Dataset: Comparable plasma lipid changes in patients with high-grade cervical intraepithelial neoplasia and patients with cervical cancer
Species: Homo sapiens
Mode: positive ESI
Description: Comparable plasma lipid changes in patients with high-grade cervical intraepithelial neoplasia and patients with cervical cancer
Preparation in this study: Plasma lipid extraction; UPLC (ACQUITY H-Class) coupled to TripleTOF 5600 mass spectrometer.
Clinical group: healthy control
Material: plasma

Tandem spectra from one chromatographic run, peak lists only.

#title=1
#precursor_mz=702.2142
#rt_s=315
mz	Abundance
355.0637	0.14
371.0921	0.14
371.1084	0.22
445.1032	0.14
519.1412	0.14
667.1860	0.22
702.2092	1.00

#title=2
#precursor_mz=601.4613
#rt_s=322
mz	Abundance
221.1399	0.05
269.2872	0.05
472.9231	0.05
475.9082	0.05
477.8613	0.05
506.1644	0.05
557.9011	0.05
592.9210	0.11
601.4561	1.00
601.4630	0.89

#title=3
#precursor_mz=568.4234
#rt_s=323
mz	Abundance
476.3501	0.12
551.4202	0.12
551.4634	0.12
566.7271	0.06
568.4236	1.00

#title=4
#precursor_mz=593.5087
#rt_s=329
mz	Abundance
584.9090	0.12
593.5000	0.75
593.5103	0.75
593.5172	1.00

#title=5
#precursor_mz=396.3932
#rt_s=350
mz	Abundance
59.0621	0.50
355.2177	0.10
396.3882	0.65
396.3938	1.00

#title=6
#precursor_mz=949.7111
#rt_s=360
mz	Abundance
133.0880	0.05
674.8972	0.05
783.8967	0.05
796.3991	0.05
800.0276	0.05
825.7476	0.05
829.8900	0.05
843.6674	0.05
845.8644	0.05
846.0781	0.05
856.9626	0.05
861.9745	0.05
868.2288	0.05
878.9989	0.05
949.7012	0.49
949.7142	1.00

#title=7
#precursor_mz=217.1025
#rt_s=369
mz	Abundance
98.9755	0.10
129.1230	0.10
158.0097	0.65
158.0186	0.20
199.1727	0.10
217.1021	1.00

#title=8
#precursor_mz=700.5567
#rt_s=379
mz	Abundance
169.1942	0.03
612.9918	0.06
656.8136	0.06
700.5466	1.00
700.5541	0.68

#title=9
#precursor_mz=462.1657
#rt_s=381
mz	Abundance
341.0200	0.16
429.0784	0.31
429.0843	0.26
429.0901	0.21
429.0989	0.26
445.0996	0.26
445.1056	0.63
445.1205	1.00
445.1264	0.63
445.1384	0.31
462.1674	0.42

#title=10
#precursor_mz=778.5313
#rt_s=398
mz	Abundance
98.9854	0.04
734.7578	0.09
778.5382	1.00

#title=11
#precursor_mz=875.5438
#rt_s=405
mz	Abundance
597.4722	0.10
598.4672	0.10
598.4742	0.31
598.4880	0.42
598.4984	0.31
598.5122	0.21
858.5095	0.31
858.5220	0.21
858.5302	0.26
858.5385	0.26
858.5509	0.16
875.5457	1.00

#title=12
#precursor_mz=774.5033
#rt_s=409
mz	Abundance
184.0647	0.02
715.4036	0.05
772.4071	0.05
774.4936	0.92
774.5054	1.00

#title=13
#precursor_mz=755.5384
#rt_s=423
mz	Abundance
162.1156	0.04
385.9878	0.04
632.0102	0.04
640.6173	0.04
649.8047	0.04
683.5099	0.04
683.8978	0.04
691.7684	0.04
693.9924	0.04
694.2194	0.04
711.4230	0.04
711.7735	0.04
755.5298	0.86
755.5415	1.00

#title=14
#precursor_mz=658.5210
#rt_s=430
mz	Abundance
413.2700	0.05
497.3760	0.40
497.3886	0.15
497.3980	0.20
641.4778	0.10
658.5121	1.00
658.5193	1.00
658.5266	0.75

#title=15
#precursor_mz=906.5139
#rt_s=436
mz	Abundance
623.4898	0.11
906.5148	0.88
906.5233	1.00

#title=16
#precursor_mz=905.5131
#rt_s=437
mz	Abundance
905.2664	0.05
905.4662	0.21
905.4789	0.49
905.4874	0.51
905.4960	1.00
905.5087	0.75
905.5214	0.70
905.5469	0.35
905.5597	0.14
905.5724	0.09
905.6617	0.04
905.6703	0.15
905.6830	0.07
905.6915	0.16
905.7086	0.20
905.7298	0.17
905.7638	0.05

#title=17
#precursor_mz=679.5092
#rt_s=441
mz	Abundance
184.0683	0.05
614.6508	0.05
617.8459	0.05
617.8917	0.05
619.1566	0.05
626.7136	0.05
636.0684	0.05
636.1219	0.05
638.3903	0.05
647.5618	0.05
679.5032	0.95
679.5179	1.00

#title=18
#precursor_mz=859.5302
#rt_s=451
mz	Abundance
599.4835	0.38
599.5008	0.89
599.5077	0.66
599.5146	0.33
599.5319	0.14
856.8492	0.14
859.5230	1.00
859.5312	0.67

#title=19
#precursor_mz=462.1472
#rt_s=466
mz	Abundance
340.9991	0.08
341.0121	0.15
341.0174	0.12
429.0754	0.12
429.0812	0.19
429.0929	0.19
429.0988	0.19
445.1084	0.42
445.1173	1.00
445.1233	0.77
445.1292	0.69
445.1352	0.46
462.1460	0.77

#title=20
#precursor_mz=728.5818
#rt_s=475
mz	Abundance
88.1162	0.03
645.3245	0.03
684.7328	0.03
685.0692	0.03
697.4653	0.03
697.7638	0.03
710.6841	0.03
711.5244	0.03
726.2910	0.10
728.5735	1.00
728.5812	0.60
728.5888	0.70

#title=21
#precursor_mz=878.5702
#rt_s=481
mz	Abundance
601.5052	0.45
601.5156	0.54
601.5260	0.62
806.5653	0.22
861.5124	0.27
861.5290	0.31
861.5414	0.40
861.5621	0.40
878.5698	1.00

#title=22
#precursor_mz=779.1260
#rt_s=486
mz	Abundance
756.5459	1.00
758.5253	1.00

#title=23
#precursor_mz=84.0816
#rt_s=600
mz	Abundance
56.0583	0.05
84.0803	1.00
84.0842	0.45

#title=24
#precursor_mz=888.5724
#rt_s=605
mz	Abundance
828.5291	0.19
830.5922	0.19
888.5733	1.00
888.5817	0.89

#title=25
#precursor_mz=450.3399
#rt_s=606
mz	Abundance
59.0648	0.25
59.0724	0.19
60.0746	0.06
143.9993	0.06
197.1504	0.06
279.1689	0.06
309.1667	0.06
315.2255	0.06
344.9906	0.06
363.2227	0.06
365.0858	0.06
450.3445	1.00

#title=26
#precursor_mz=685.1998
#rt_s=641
mz	Abundance
272.3018	0.05
430.0928	0.05
430.3389	0.05
509.1303	0.05
537.3880	0.05
570.4511	0.05
570.5456	0.11
685.1995	1.00
685.2069	0.61

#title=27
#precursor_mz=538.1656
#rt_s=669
mz	Abundance
282.0437	0.08
283.0459	0.08
417.0415	0.08
505.0880	0.08
505.1071	0.12
505.1198	0.12
521.1346	0.12
521.1475	0.16
538.1595	1.00
538.1694	0.72

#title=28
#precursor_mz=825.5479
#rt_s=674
mz	Abundance
786.5538	0.15
786.5697	0.18
786.5974	0.42
786.6093	0.36
786.6331	0.15
787.6320	0.06
825.5370	0.39
825.5451	0.43
825.5573	1.00

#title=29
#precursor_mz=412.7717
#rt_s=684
mz	Abundance
222.0138	0.08
319.1859	0.25
319.1910	0.38
319.1960	0.58
319.2011	0.38
320.1889	0.08
412.7687	0.46
412.7744	1.00

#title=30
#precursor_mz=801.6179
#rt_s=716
mz	Abundance
184.0916	0.03
801.6168	1.00
801.6288	0.58

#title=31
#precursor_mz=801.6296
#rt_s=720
mz	Abundance
184.0729	0.09
747.6044	0.09
799.0923	0.09
801.6225	1.00
801.6305	0.80

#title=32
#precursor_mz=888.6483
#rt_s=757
mz	Abundance
184.0820	0.05
828.7368	0.05
838.5314	0.05
844.5770	0.05
857.7882	0.05
888.6411	1.00
888.6579	0.69

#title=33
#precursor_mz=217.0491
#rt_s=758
mz	Abundance
98.9740	0.18
111.1155	0.11
157.0252	0.11
157.0394	0.11
158.0094	0.64
158.0129	1.00
173.0830	0.11
217.0474	0.18

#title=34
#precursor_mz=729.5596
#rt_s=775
mz	Abundance
289.2845	0.02
338.2634	0.05
588.5211	0.05
588.5348	0.10
729.5551	0.70
729.5627	1.00

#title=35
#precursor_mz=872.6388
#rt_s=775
mz	Abundance
811.6558	0.14
814.6130	0.23
814.6573	0.19
872.6357	0.62
872.6441	1.00

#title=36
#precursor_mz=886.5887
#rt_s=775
mz	Abundance
824.6323	0.06
886.5854	1.00
886.5980	0.83

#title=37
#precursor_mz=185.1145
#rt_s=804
mz	Abundance
84.0837	0.14
144.0292	0.14
167.9744	0.14
170.1035	0.22
185.1129	1.00

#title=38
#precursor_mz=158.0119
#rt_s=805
mz	Abundance
54.9860	0.05
97.9938	0.03
98.9276	0.03
98.9402	0.03
98.9725	0.44
98.9767	0.67
98.9824	0.25
158.0093	0.50
158.0129	1.00

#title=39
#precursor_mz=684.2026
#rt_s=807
mz	Abundance
429.0729	0.11
429.0963	0.11
684.1931	1.00
684.2006	0.88

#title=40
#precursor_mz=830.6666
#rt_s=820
mz	Abundance
385.2716	0.14
772.6074	0.28
825.6899	0.21
830.6586	1.00
830.6708	0.88
830.6790	0.93

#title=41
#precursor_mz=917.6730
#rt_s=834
mz	Abundance
178.1122	0.03
835.6426	0.06
917.6592	0.55
917.6678	0.55
917.6764	1.00
917.6849	0.82

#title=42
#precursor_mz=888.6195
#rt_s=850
mz	Abundance
787.6386	0.07
787.6862	0.10
858.6666	0.07
888.6125	1.00
888.6209	0.90

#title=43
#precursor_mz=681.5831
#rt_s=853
mz	Abundance
576.4998	0.14
664.4435	0.14
664.4507	0.18
681.5751	0.45
681.5861	1.00

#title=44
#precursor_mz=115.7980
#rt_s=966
mz	Abundance
72.0833	0.05
74.0993	1.00

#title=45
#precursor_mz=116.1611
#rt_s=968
mz	Abundance
72.0821	0.05
74.0981	1.00

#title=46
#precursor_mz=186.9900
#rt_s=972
mz	Abundance
88.0234	0.10
104.9918	0.30
127.9536	0.20
127.9568	0.25
169.9598	0.20
169.9654	1.00
169.9727	0.35
186.9881	0.40
186.9939	0.60

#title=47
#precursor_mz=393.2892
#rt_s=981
mz	Abundance
113.1324	0.18
149.0214	0.28
150.0252	0.46
151.0288	0.18
167.0329	0.18
169.0347	0.18
393.2918	1.00

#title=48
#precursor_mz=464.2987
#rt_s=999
mz	Abundance
74.0993	0.22
343.0116	0.22
447.0937	0.22
447.1086	0.66
447.1176	1.00
447.1236	0.56
447.1296	0.52
464.2937	0.48
464.3029	0.66

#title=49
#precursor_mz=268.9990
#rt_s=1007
mz	Abundance
104.9932	0.45
105.0265	0.22
186.9917	0.66
186.9975	1.00
251.9661	0.16
251.9706	0.28
268.9978	0.95

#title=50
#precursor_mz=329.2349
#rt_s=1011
mz	Abundance
98.9826	0.33
174.9882	0.20
174.9938	0.46
176.9881	0.33
251.0029	0.33
252.9900	0.33
252.9968	0.33
329.2339	0.60
329.2390	1.00

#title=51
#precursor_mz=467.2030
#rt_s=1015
mz	Abundance
183.0173	0.21
409.2270	0.21
467.2012	1.00
467.2073	0.65
